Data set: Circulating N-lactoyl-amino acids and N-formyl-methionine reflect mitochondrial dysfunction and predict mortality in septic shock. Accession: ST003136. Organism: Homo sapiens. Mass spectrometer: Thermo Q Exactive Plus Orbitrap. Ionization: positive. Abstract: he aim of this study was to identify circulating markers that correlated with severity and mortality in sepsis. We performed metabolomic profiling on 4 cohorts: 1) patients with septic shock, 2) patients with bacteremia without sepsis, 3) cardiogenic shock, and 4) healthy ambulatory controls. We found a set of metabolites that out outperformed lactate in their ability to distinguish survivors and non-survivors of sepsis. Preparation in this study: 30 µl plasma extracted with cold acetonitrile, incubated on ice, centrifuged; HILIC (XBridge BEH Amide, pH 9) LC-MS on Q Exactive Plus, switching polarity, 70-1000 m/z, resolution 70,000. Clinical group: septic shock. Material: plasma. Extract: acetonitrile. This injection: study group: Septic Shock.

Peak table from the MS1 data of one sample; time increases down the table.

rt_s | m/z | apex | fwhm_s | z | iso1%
91 | 87.622 | 3.4e5 | 11 | - | -
91 | 724.527 | 2.8e5 | 11 | 1 | 60
91 | 716.557 | 2.4e5 | 6 | - | -
91 | 185.077 | 1.7e5 | 13 | - | -
91 | 758.807 | 1.4e5 | 6 | - | -
91 | 166.026 | 9.1e4 | 11 | - | -
93 | 770.566 | 7.6e5 | 9 | 1 | 42
93 | 98.984 | 6.6e5 | 12 | - | -
93 | 189.639 | 6.4e5 | 8 | 2 | 27
93 | 764.523 | 5.8e5 | 8 | 1 | 50
93 | 184.068 | 5.1e5 | 12 | - | -
93 | 792.552 | 4.3e5 | 7 | 1 | 52
93 | 84.060 | 4.2e5 | 8 | - | -
93 | 85.841 | 1.6e5 | 8 | - | -
94 | 740.523 | 1.1e6 | 7 | 1 | 28
94 | 815.629 | 4.7e5 | 9 | - | -
94 | 766.537 | 4.4e5 | 7 | 1 | 60
94 | 135.102 | 4.4e5 | 15 | - | -
94 | 743.542 | 3.7e5 | 7 | - | -
94 | 86.096 | 3.6e5 | 18 | - | -
94 | 740.556 | 1.8e5 | 9 | - | -
94 | 82.726 | 1.3e5 | 5 | - | -
94 | 196.647 | 1.3e5 | 8 | - | -
95 | 746.605 | 1.1e6 | 9 | 1 | 53
95 | 706.537 | 7.8e5 | 7 | 1 | 66
95 | 196.085 | 6.7e5 | 6 | - | -
95 | 84.731 | 5.9e5 | 9 | - | -
95 | 718.573 | 5.1e5 | 7 | 1 | 54
95 | 81.393 | 4.9e5 | 7 | - | -
95 | 742.537 | 4.6e5 | 7 | - | -
95 | 159.101 | 4.5e5 | 5 | - | -
95 | 177.112 | 3.6e5 | 4 | - | -
95 | 87.621 | 2.6e5 | 9 | - | -
95 | 720.588 | 2.5e5 | 11 | - | -
95 | 189.890 | 2.3e5 | 9 | - | -
95 | 759.267 | 2.3e5 | 7 | - | -
95 | 140.011 | 1.4e5 | 9 | - | -
95 | 81.617 | 1.3e5 | 6 | - | -
95 | 211.144 | 1.3e5 | 8 | - | -
95 | 87.734 | 1.2e5 | 8 | - | -
